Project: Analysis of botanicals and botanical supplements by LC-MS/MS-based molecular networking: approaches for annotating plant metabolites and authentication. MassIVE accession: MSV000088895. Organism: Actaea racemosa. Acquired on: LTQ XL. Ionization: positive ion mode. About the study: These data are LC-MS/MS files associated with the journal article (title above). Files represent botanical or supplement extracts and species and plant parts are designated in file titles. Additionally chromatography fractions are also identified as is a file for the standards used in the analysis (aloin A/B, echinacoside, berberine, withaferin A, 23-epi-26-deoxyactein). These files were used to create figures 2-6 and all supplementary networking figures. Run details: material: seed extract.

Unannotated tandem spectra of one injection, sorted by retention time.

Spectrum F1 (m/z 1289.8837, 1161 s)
{"msms": [[655.677, 78], [656.648, 100], [657.633, 41]]}

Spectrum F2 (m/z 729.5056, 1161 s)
{"msms": [[433.521, 6], [475.577, 4], [493.535, 9], [511.589, 5], [625.626, 18], [651.540, 9], [667.590, 23], [669.659, 23], [685.580, 79], [711.537, 100]]}

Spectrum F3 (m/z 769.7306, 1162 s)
{"msms": [[491.522, 4], [533.648, 5], [551.482, 44], [605.662, 4], [655.547, 2], [665.683, 45], [683.758, 8], [707.606, 2], [709.615, 18], [725.612, 100]]}

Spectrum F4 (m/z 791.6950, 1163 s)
{"msms": [[665.611, 13], [705.557, 100], [729.094, 4], [729.805, 12], [746.895, 5], [747.567, 39], [769.603, 3], [773.632, 24]]}

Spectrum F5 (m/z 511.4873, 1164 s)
{"msms": [[335.360, 4], [361.379, 4], [377.436, 4], [379.380, 10], [395.487, 3], [415.432, 9], [433.453, 41], [451.469, 100], [475.483, 6], [493.526, 42]]}

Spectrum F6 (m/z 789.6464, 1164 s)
{"msms": [[553.597, 3], [570.584, 4], [571.669, 4], [667.787, 2], [685.682, 6], [727.659, 50], [745.622, 100], [771.531, 81]]}

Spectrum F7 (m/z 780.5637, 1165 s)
{"msms": [[664.874, 20], [665.702, 31], [705.565, 71], [725.555, 84], [728.641, 24], [736.533, 99], [758.812, 76], [769.531, 100], [770.651, 86], [771.730, 39]]}

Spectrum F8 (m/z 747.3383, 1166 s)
{"msms": [[469.465, 42], [511.615, 36], [529.577, 29], [665.651, 26], [669.566, 25], [685.638, 36], [687.601, 100], [703.622, 80], [728.584, 34], [729.719, 74]]}

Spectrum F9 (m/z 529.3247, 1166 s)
{"msms": [[313.341, 13], [397.374, 17], [411.319, 6], [433.398, 24], [469.502, 23], [487.954, 11], [493.366, 14], [495.579, 10], [497.303, 9], [511.489, 100]]}

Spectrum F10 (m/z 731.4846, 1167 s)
{"msms": [[435.454, 35], [495.549, 12], [652.609, 13], [653.654, 14], [670.615, 33], [671.579, 100], [686.622, 77], [687.571, 33], [712.558, 39], [713.591, 35]]}

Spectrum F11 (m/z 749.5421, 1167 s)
{"msms": [[435.370, 20], [453.531, 28], [623.683, 19], [653.365, 24], [663.606, 100], [671.636, 32], [689.528, 79], [705.697, 69], [729.681, 19], [731.567, 74]]}

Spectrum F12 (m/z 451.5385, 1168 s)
{"msms": [[309.211, 5], [337.351, 5], [353.367, 5], [361.427, 6], [379.282, 12], [381.449, 8], [405.499, 5], [415.459, 16], [423.487, 12], [433.466, 100]]}

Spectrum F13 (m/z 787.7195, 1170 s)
{"msms": [[551.559, 38], [569.620, 100], [665.662, 4], [683.524, 13], [701.606, 3], [709.570, 4], [725.608, 51], [727.683, 8], [743.610, 95], [769.583, 100]]}

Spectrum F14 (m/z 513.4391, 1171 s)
{"msms": [[259.270, 5], [363.351, 5], [379.410, 4], [381.396, 29], [399.371, 24], [435.434, 94], [453.437, 100], [477.490, 11], [481.403, 12], [495.407, 83]]}

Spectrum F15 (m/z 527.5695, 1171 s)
{"msms": [[395.396, 8], [411.440, 100], [412.505, 24], [449.533, 6], [467.314, 13], [469.525, 5], [486.045, 12], [497.495, 11], [509.535, 59], [510.567, 10]]}

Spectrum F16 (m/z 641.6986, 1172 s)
{"msms": [[461.375, 31], [491.432, 66], [509.546, 55], [510.660, 18], [525.388, 100], [526.493, 27], [611.520, 30], [623.618, 38], [626.582, 43], [627.681, 15]]}

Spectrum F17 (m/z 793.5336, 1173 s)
{"msms": [[667.573, 38], [707.558, 100], [725.097, 2], [728.391, 2], [749.416, 64], [770.865, 3], [771.599, 6], [774.701, 2]]}

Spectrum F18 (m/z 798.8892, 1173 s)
{"msms": [[641.502, 17], [683.565, 45], [684.572, 8], [723.621, 40], [743.560, 100], [744.645, 19], [765.425, 14], [776.513, 9], [787.556, 83], [788.695, 13]]}

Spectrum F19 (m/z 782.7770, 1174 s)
{"msms": [[667.492, 52], [668.740, 11], [707.622, 77], [727.609, 82], [738.655, 76], [749.574, 15], [760.489, 43], [771.665, 100], [772.616, 20], [773.618, 11]]}

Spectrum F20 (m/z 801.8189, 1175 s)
{"msms": [[683.616, 37], [716.689, 31], [727.633, 26], [741.678, 25], [743.620, 24], [749.456, 36], [757.563, 60], [758.504, 23], [779.462, 100], [783.661, 31]]}

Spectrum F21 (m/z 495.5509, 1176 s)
{"msms": [[239.224, 4], [319.358, 3], [337.394, 6], [363.420, 4], [379.375, 3], [389.404, 4], [417.493, 33], [435.403, 100], [467.545, 4], [477.522, 24]]}

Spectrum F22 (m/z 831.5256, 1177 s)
{"msms": [[667.737, 17], [669.759, 10], [727.637, 16], [743.514, 46], [745.626, 19], [779.606, 16], [787.688, 100], [788.705, 24], [809.406, 26], [813.565, 29]]}

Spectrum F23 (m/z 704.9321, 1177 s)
{"msms": [[572.598, 4], [626.724, 3], [643.867, 4], [644.700, 13], [645.672, 3], [646.573, 5], [647.725, 2], [686.669, 100], [687.587, 22]]}

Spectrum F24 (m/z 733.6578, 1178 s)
{"msms": [[436.526, 14], [479.572, 12], [497.456, 13], [655.538, 19], [672.820, 18], [673.725, 100], [679.683, 17], [689.713, 17], [701.575, 20], [715.613, 36]]}

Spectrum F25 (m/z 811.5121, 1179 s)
{"msms": [[585.620, 4], [627.505, 6], [643.500, 12], [685.057, 9], [685.683, 69], [723.719, 3], [725.505, 100], [759.481, 4], [767.426, 79], [789.100, 6]]}

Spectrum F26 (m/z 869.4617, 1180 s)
{"msms": [[627.685, 10], [683.539, 35], [685.722, 69], [693.380, 9], [767.359, 9], [783.615, 35], [809.659, 8], [811.413, 11], [824.886, 6], [825.582, 100]]}

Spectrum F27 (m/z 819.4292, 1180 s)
{"msms": [[601.558, 18], [701.585, 7], [715.723, 12], [717.613, 13], [757.714, 49], [759.541, 14], [761.656, 20], [767.979, 7], [775.747, 60], [801.552, 100]]}

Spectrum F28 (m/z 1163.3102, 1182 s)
{"msms": [[745.620, 16], [769.609, 16], [771.597, 12], [787.633, 14], [789.570, 100], [790.731, 30], [1045.050, 16], [1047.457, 20], [1140.282, 12], [1141.353, 11]]}

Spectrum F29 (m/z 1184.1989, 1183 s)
{"msms": [[685.641, 20], [725.659, 26], [745.731, 53], [767.592, 18], [771.629, 22], [789.657, 75], [791.552, 44], [800.478, 100], [811.585, 51], [1161.649, 19]]}

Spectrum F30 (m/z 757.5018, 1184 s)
{"msms": [[461.512, 3], [479.526, 4], [521.426, 6], [539.649, 12], [593.541, 15], [653.690, 88], [671.661, 7], [697.563, 51], [713.619, 100], [739.738, 4]]}

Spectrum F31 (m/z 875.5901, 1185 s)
{"msms": [[553.639, 4], [727.567, 2], [769.571, 8], [787.626, 16], [813.725, 20], [831.726, 30], [857.612, 100]]}

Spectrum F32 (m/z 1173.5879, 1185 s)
{"msms": [[724.640, 3], [745.674, 11], [768.362, 2], [789.564, 100], [790.687, 17], [811.421, 3], [1119.302, 3], [1139.001, 5], [1144.001, 4], [1150.444, 2]]}

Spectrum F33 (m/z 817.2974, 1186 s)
{"msms": [[728.466, 11], [739.610, 12], [755.625, 28], [756.655, 41], [757.651, 100], [758.699, 11], [772.601, 29], [773.590, 41], [798.508, 60], [799.701, 68]]}

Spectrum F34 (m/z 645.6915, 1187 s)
{"msms": [[435.451, 37], [495.532, 45], [513.569, 13], [528.510, 13], [529.441, 61], [531.492, 13], [567.550, 14], [585.491, 80], [586.672, 100], [627.513, 67]]}

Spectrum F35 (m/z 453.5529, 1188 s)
{"msms": [[257.214, 6], [351.364, 4], [363.432, 10], [365.395, 8], [379.416, 4], [381.354, 17], [407.376, 9], [421.331, 16], [425.517, 10], [435.407, 100]]}

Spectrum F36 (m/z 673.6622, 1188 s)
{"msms": [[523.598, 14], [541.647, 7], [542.853, 10], [543.481, 100], [544.420, 21], [613.415, 14], [641.560, 31], [642.767, 11], [643.738, 11], [655.487, 59]]}

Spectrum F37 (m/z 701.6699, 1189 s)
{"msms": [[538.618, 3], [539.499, 10], [569.608, 3], [623.548, 4], [641.609, 100], [642.801, 4], [643.560, 53], [668.597, 3], [683.555, 100], [684.756, 2]]}

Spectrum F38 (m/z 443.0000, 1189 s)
{"msms": [[307.270, 30], [316.277, 34], [326.954, 25], [343.313, 87], [357.359, 27], [368.948, 87], [369.869, 51], [374.774, 33], [407.461, 37], [424.740, 100]]}

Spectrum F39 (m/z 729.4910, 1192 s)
{"msms": [[415.397, 15], [451.549, 18], [475.493, 15], [493.494, 12], [625.592, 12], [651.475, 25], [669.566, 81], [684.583, 8], [685.625, 83], [711.508, 100]]}

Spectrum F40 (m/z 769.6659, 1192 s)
{"msms": [[491.586, 7], [533.616, 3], [551.542, 33], [605.481, 2], [665.548, 28], [683.616, 4], [709.610, 24], [725.585, 100], [751.737, 3]]}

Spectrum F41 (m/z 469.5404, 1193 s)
{"msms": [[259.293, 4], [273.243, 6], [363.396, 3], [379.351, 10], [393.429, 4], [397.418, 18], [411.482, 3], [415.375, 8], [433.487, 41], [451.438, 100]]}

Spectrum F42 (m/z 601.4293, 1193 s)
{"msms": [[379.454, 19], [397.408, 34], [411.488, 12], [415.385, 17], [433.456, 79], [451.448, 100], [469.512, 15], [529.559, 15], [565.551, 10], [583.492, 22]]}

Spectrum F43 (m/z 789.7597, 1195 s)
{"msms": [[553.571, 2], [667.704, 2], [685.741, 4], [727.651, 55], [745.654, 74], [771.647, 100]]}

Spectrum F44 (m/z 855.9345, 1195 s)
{"msms": [[533.525, 14], [551.532, 76], [707.560, 36], [725.635, 11], [751.557, 18], [767.603, 65], [769.651, 7], [795.597, 20], [811.554, 100], [837.596, 6]]}

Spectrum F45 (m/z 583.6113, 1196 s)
{"msms": [[309.349, 5], [415.485, 17], [433.412, 96], [449.478, 4], [450.742, 19], [451.534, 100], [525.558, 4], [547.628, 8], [555.482, 25], [565.479, 21]]}

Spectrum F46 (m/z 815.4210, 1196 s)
{"msms": [[433.486, 18], [693.455, 10], [701.443, 10], [711.585, 20], [727.683, 35], [737.655, 19], [753.592, 10], [755.619, 56], [771.541, 100], [797.583, 49]]}

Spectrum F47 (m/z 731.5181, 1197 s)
{"msms": [[399.385, 5], [417.482, 19], [453.402, 7], [477.440, 9], [495.451, 17], [653.703, 12], [671.555, 100], [687.675, 9], [712.836, 5], [713.601, 13]]}

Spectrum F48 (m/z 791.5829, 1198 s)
{"msms": [[665.579, 24], [687.622, 4], [704.983, 4], [705.650, 75], [727.498, 4], [728.493, 4], [729.773, 45], [745.652, 4], [747.515, 68], [773.613, 100]]}

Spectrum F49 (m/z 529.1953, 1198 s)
{"msms": [[195.059, 42], [375.403, 30], [397.470, 44], [437.425, 59], [451.334, 14], [454.831, 11], [469.512, 13], [487.807, 30], [510.419, 23], [511.458, 100]]}

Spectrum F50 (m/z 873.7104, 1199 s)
{"msms": [[551.613, 37], [569.534, 100], [767.633, 17], [785.642, 27], [795.639, 6], [811.688, 30], [813.503, 10], [829.685, 45], [837.616, 13], [855.607, 79]]}

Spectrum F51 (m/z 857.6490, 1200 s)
{"msms": [[475.457, 8], [535.447, 33], [553.666, 22], [709.693, 20], [727.704, 11], [753.527, 15], [769.662, 61], [771.643, 9], [797.611, 18], [813.648, 100]]}

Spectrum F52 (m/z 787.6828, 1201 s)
{"msms": [[551.525, 14], [569.561, 51], [665.610, 2], [683.674, 9], [709.615, 3], [725.559, 35], [727.561, 11], [743.696, 100], [765.648, 3], [769.582, 67]]}

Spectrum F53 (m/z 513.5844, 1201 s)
{"msms": [[363.393, 6], [379.446, 6], [381.442, 30], [395.345, 6], [413.346, 5], [417.473, 24], [439.877, 5], [453.391, 97], [477.352, 6], [495.435, 100]]}

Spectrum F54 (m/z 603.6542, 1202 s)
{"msms": [[247.277, 9], [285.080, 7], [363.344, 17], [381.424, 34], [395.466, 12], [435.507, 100], [471.528, 65], [531.549, 27], [545.597, 8], [585.603, 36]]}

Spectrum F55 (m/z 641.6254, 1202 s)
{"msms": [[491.486, 48], [492.488, 10], [509.501, 31], [525.373, 100], [526.391, 16], [551.476, 11], [611.452, 32], [623.616, 60], [626.572, 62], [627.681, 10]]}

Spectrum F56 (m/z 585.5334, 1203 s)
{"msms": [[239.216, 3], [325.388, 3], [363.388, 3], [435.482, 48], [453.487, 100], [513.525, 3], [525.534, 7], [549.414, 4], [557.810, 2], [567.581, 39]]}

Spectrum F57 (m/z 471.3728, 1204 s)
{"msms": [[239.298, 3], [257.229, 3], [381.341, 23], [397.368, 3], [399.328, 22], [413.361, 3], [417.462, 10], [425.497, 3], [435.413, 32], [453.489, 100]]}

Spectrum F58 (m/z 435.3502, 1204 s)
{"msms": [[239.246, 12], [241.139, 6], [361.448, 7], [363.265, 16], [365.428, 12], [377.266, 8], [379.439, 7], [389.400, 12], [407.482, 17], [417.453, 100]]}

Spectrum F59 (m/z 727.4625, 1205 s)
{"msms": [[491.554, 4], [509.540, 49], [623.605, 11], [641.577, 5], [665.547, 7], [667.572, 10], [683.617, 100], [691.632, 2], [709.563, 12]]}

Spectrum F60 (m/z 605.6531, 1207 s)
{"msms": [[229.271, 22], [247.212, 23], [283.286, 46], [299.340, 25], [317.294, 100], [407.466, 26], [425.506, 47], [437.411, 40], [575.591, 22], [587.570, 80]]}

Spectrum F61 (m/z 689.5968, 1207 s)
{"msms": [[399.476, 23], [435.523, 25], [453.482, 29], [471.521, 7], [493.457, 10], [617.622, 24], [629.628, 10], [653.668, 9], [671.536, 100], [672.760, 6]]}

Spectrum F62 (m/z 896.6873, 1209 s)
{"msms": [[684.551, 22], [725.852, 12], [726.694, 54], [765.614, 16], [766.618, 63], [807.915, 21], [808.558, 99], [852.472, 100], [873.633, 10], [874.563, 10]]}

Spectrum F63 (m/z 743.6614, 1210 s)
{"msms": [[611.532, 55], [612.474, 7], [625.501, 21], [665.548, 31], [666.614, 6], [683.641, 100], [684.596, 18], [685.612, 18], [699.629, 12], [725.566, 27]]}

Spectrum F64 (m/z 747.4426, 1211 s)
{"msms": [[661.627, 23], [665.495, 18], [686.672, 26], [687.675, 29], [701.692, 15], [703.581, 62], [707.503, 15], [725.734, 41], [728.691, 15], [729.598, 100]]}

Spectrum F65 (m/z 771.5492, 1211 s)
{"msms": [[535.568, 3], [553.548, 8], [667.503, 16], [685.585, 4], [703.702, 8], [709.658, 2], [711.619, 17], [727.615, 100], [749.423, 6], [753.555, 10]]}

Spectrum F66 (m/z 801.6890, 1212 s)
{"msms": [[583.577, 31], [685.601, 60], [697.593, 27], [715.655, 19], [741.691, 72], [743.552, 35], [757.572, 100], [769.528, 15], [779.405, 15], [783.647, 73]]}

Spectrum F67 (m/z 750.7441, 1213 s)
{"msms": [[624.600, 7], [664.569, 100], [706.533, 54], [720.060, 8], [728.943, 13], [730.573, 8], [732.164, 14], [732.893, 14], [739.252, 8], [741.308, 7]]}

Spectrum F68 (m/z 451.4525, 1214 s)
{"msms": [[309.331, 4], [321.222, 5], [361.403, 5], [375.463, 5], [377.419, 9], [379.422, 13], [391.466, 5], [405.485, 7], [423.379, 5], [433.352, 100]]}

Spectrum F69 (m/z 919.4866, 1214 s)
{"msms": [[536.529, 12], [551.614, 32], [569.482, 100], [707.655, 6], [815.722, 9], [833.518, 49], [857.677, 25], [875.722, 84], [900.362, 7], [901.707, 59]]}

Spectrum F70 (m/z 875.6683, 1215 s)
{"msms": [[535.571, 5], [553.566, 12], [571.646, 4], [709.765, 3], [727.674, 3], [769.716, 47], [787.662, 39], [813.620, 84], [831.624, 96], [857.587, 100]]}

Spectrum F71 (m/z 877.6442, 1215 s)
{"msms": [[665.706, 58], [701.556, 11], [707.699, 13], [747.467, 100], [771.678, 40], [789.769, 29], [815.705, 67], [833.025, 13], [833.637, 89], [859.808, 80]]}

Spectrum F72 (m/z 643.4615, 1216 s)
{"msms": [[415.405, 6], [433.432, 10], [451.538, 11], [475.507, 5], [493.461, 6], [511.610, 4], [527.631, 8], [565.592, 11], [583.513, 66], [625.543, 100]]}

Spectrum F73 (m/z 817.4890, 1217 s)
{"msms": [[287.127, 3], [304.942, 3], [417.418, 9], [435.421, 19], [495.393, 7], [739.578, 7], [757.581, 100], [772.537, 4], [773.569, 18], [799.711, 16]]}

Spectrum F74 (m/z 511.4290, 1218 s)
{"msms": [[319.362, 6], [361.379, 13], [395.412, 6], [411.439, 8], [433.406, 63], [435.691, 5], [451.513, 100], [453.370, 8], [475.269, 6], [493.483, 70]]}

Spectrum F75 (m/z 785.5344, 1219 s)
{"msms": [[531.527, 11], [549.512, 20], [567.633, 7], [607.470, 7], [667.545, 9], [681.548, 14], [723.679, 30], [725.636, 68], [741.568, 100], [767.638, 73]]}

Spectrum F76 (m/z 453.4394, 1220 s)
{"msms": [[257.160, 4], [351.398, 5], [363.374, 8], [365.300, 8], [377.352, 5], [379.365, 5], [381.458, 14], [407.500, 6], [421.321, 10], [435.384, 100]]}

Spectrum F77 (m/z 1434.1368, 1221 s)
{"msms": [[625.675, 5], [667.777, 8], [685.669, 12], [745.557, 6], [771.569, 8], [789.674, 9], [1314.125, 12], [1374.057, 100], [1390.249, 13], [1416.193, 5]]}

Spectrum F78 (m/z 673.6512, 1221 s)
{"msms": [[543.454, 100], [544.451, 22], [641.513, 7], [655.571, 16]]}

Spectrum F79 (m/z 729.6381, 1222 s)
{"msms": [[451.535, 11], [511.571, 7], [607.619, 6], [625.609, 9], [651.618, 13], [667.527, 13], [669.572, 53], [685.639, 100], [699.328, 7], [711.614, 91]]}

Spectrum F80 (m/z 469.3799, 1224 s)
{"msms": [[241.150, 3], [337.384, 2], [361.240, 4], [381.421, 3], [393.465, 4], [395.186, 4], [411.437, 5], [415.499, 5], [433.487, 37], [451.392, 100]]}

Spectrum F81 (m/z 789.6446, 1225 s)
{"msms": [[553.596, 5], [571.646, 6], [667.550, 3], [685.517, 8], [727.615, 47], [729.743, 4], [745.612, 100], [771.607, 68]]}

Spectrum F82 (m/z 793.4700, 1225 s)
{"msms": [[647.576, 6], [667.593, 10], [689.569, 3], [707.619, 100], [727.502, 5], [728.607, 7], [733.487, 5], [748.950, 3], [749.561, 25], [775.683, 4]]}

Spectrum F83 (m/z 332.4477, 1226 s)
{"msms": [[116.995, 6], [118.934, 88], [136.077, 6], [163.997, 9], [212.193, 100], [214.162, 21]]}

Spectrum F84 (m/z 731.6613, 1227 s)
{"msms": [[365.438, 11], [417.485, 13], [435.518, 40], [453.545, 22], [495.307, 10], [627.732, 9], [653.479, 18], [671.583, 76], [687.572, 100], [713.626, 21]]}

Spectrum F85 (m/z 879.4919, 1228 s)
{"msms": [[667.651, 100], [703.617, 8], [707.665, 6], [709.702, 17], [749.511, 88], [791.542, 8], [793.606, 7], [835.549, 43], [857.592, 4], [861.591, 2]]}

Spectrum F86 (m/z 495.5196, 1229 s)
{"msms": [[321.288, 5], [343.406, 7], [365.431, 5], [381.364, 9], [395.396, 7], [417.410, 36], [435.479, 100], [437.465, 23], [453.265, 6], [477.560, 39]]}

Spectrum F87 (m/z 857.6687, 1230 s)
{"msms": [[535.557, 11], [553.607, 11], [649.648, 6], [709.596, 44], [727.746, 10], [753.748, 20], [769.629, 79], [771.631, 7], [797.664, 21], [813.654, 100]]}

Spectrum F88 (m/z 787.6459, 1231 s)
{"msms": [[551.629, 23], [569.548, 100], [683.691, 5], [725.603, 20], [727.735, 2], [743.577, 48], [769.641, 32]]}

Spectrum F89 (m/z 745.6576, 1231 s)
{"msms": [[267.177, 7], [441.470, 5], [613.586, 37], [627.631, 13], [667.588, 27], [685.647, 100], [686.696, 7], [687.626, 6], [726.636, 13], [727.617, 23]]}

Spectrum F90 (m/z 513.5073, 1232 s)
{"msms": [[259.250, 8], [339.372, 6], [363.403, 6], [379.324, 5], [399.471, 14], [417.509, 18], [435.391, 91], [453.464, 100], [477.542, 6], [495.500, 62]]}

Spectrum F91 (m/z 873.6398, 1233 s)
{"msms": [[551.534, 33], [569.559, 91], [725.757, 7], [767.682, 22], [785.673, 25], [795.542, 8], [811.721, 48], [829.559, 47], [837.580, 17], [855.558, 100]]}

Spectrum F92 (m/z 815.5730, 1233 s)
{"msms": [[415.477, 9], [433.428, 14], [493.576, 7], [711.657, 17], [727.669, 10], [737.528, 29], [753.671, 10], [755.597, 52], [771.616, 33], [797.575, 100]]}

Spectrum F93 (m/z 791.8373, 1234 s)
{"msms": [[665.602, 11], [705.608, 14], [728.849, 5], [729.716, 44], [745.847, 5], [746.883, 8], [747.609, 95], [748.630, 6], [769.614, 5], [773.556, 100]]}

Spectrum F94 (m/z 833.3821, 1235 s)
{"msms": [[747.405, 34], [757.815, 17], [762.920, 44], [771.828, 31], [773.613, 55], [788.922, 55], [789.677, 45], [801.765, 41], [814.838, 25], [815.615, 100]]}

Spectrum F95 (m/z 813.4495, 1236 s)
{"msms": [[327.155, 4], [509.558, 11], [665.584, 9], [683.614, 4], [707.641, 6], [709.577, 3], [725.564, 21], [751.580, 26], [769.558, 100], [795.660, 41]]}

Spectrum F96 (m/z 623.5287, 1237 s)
{"msms": [[421.386, 10], [491.567, 100], [492.507, 12], [525.530, 30], [533.486, 38], [537.645, 32], [551.672, 9], [563.411, 37], [605.574, 28], [608.663, 25]]}

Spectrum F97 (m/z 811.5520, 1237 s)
{"msms": [[585.628, 13], [625.613, 22], [627.581, 22], [643.596, 29], [667.646, 14], [685.534, 60], [707.555, 18], [725.512, 93], [751.689, 42], [767.559, 100]]}

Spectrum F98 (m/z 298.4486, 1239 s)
{"msms": [[156.094, 3], [158.115, 66], [159.145, 2], [184.214, 5], [186.106, 100], [187.187, 6]]}

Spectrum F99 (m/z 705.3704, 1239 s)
{"msms": [[381.379, 12], [417.457, 15], [435.479, 35], [453.386, 14], [495.432, 9], [573.490, 11], [585.589, 11], [645.579, 44], [686.625, 100], [687.575, 85]]}

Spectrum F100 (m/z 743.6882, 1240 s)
{"msms": [[611.505, 2], [625.604, 3], [639.711, 6], [665.582, 3], [683.603, 17], [685.583, 3], [699.659, 19], [725.661, 100]]}

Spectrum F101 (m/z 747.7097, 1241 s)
{"msms": [[267.070, 4], [613.764, 4], [614.603, 7], [615.492, 26], [629.640, 8], [669.631, 20], [687.464, 100], [688.550, 6], [689.661, 4], [729.605, 27]]}

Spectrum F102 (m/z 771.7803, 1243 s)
{"msms": [[667.638, 8], [709.655, 3], [711.521, 12], [719.361, 6], [727.620, 100], [728.588, 8], [741.337, 6], [749.404, 24], [750.211, 10], [753.615, 7]]}

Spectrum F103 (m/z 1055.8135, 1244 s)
{"msms": [[787.615, 21], [879.756, 23], [897.620, 74], [929.737, 22], [951.706, 22], [969.650, 42], [991.714, 18], [1009.673, 100], [1021.810, 45], [1037.847, 36]]}

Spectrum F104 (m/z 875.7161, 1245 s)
{"msms": [[727.654, 3], [769.695, 12], [787.645, 11], [813.643, 28], [831.647, 23], [857.590, 100]]}

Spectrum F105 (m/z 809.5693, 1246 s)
{"msms": [[623.640, 5], [625.649, 8], [633.421, 2], [641.616, 3], [665.541, 2], [683.564, 57], [705.620, 5], [723.616, 100], [765.477, 48], [787.640, 2]]}

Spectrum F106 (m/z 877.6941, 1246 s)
{"msms": [[625.600, 4], [747.541, 4], [765.518, 5], [771.622, 13], [789.736, 10], [791.544, 12], [809.508, 17], [815.621, 27], [833.750, 26], [859.628, 100]]}

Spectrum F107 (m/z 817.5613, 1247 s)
{"msms": [[417.506, 14], [477.519, 5], [495.488, 7], [721.679, 2], [729.608, 3], [739.700, 8], [757.592, 100], [773.650, 4], [799.612, 16]]}

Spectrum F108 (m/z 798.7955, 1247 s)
{"msms": [[641.640, 11], [683.522, 22], [723.550, 24], [743.587, 100], [744.614, 13], [754.675, 6], [765.405, 16], [776.646, 22], [787.568, 33], [788.699, 6]]}

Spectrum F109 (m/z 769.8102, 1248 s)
{"msms": [[551.475, 8], [665.595, 11], [709.516, 9], [717.849, 4], [725.540, 100], [726.609, 9], [743.598, 3], [747.589, 8], [748.254, 5], [751.532, 10]]}

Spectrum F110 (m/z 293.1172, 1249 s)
{"msms": [[110.929, 24], [220.904, 31], [223.237, 33], [233.236, 100], [238.207, 23], [249.048, 41], [250.228, 18], [260.291, 30], [275.261, 68], [291.261, 17]]}

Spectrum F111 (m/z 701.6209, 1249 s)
{"msms": [[539.624, 7], [623.563, 27], [641.615, 37], [683.592, 100]]}

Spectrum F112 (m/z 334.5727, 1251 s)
{"msms": [[116.985, 6], [117.929, 6], [118.967, 67], [119.955, 84], [120.972, 24], [212.253, 31], [213.239, 100], [214.251, 88], [215.243, 30], [216.213, 24]]}

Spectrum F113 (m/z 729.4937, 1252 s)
{"msms": [[433.532, 6], [451.510, 9], [493.539, 12], [511.500, 5], [625.599, 26], [643.716, 3], [651.584, 17], [669.519, 84], [685.623, 100], [711.533, 11]]}

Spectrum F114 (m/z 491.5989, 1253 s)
{"msms": [[203.123, 23], [329.375, 11], [371.427, 8], [375.370, 10], [393.377, 9], [423.394, 22], [430.962, 9], [459.302, 15], [473.517, 100], [476.482, 8]]}

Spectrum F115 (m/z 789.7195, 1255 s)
{"msms": [[553.697, 4], [570.597, 3], [571.542, 8], [667.713, 3], [685.689, 5], [727.685, 61], [729.599, 3], [745.671, 100], [771.639, 79]]}

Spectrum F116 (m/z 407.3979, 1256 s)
{"msms": [[269.214, 19], [280.049, 75], [283.206, 19], [297.227, 26], [309.262, 48], [320.231, 43], [333.219, 40], [349.320, 39], [361.299, 91], [389.317, 100]]}

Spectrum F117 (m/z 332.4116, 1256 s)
{"msms": [[116.931, 7], [118.913, 90], [212.193, 100], [214.248, 33]]}

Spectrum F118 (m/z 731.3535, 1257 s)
{"msms": [[435.521, 44], [453.487, 17], [494.732, 9], [653.635, 14], [670.499, 26], [671.558, 100], [686.553, 77], [687.602, 32], [712.631, 8], [713.661, 11]]}
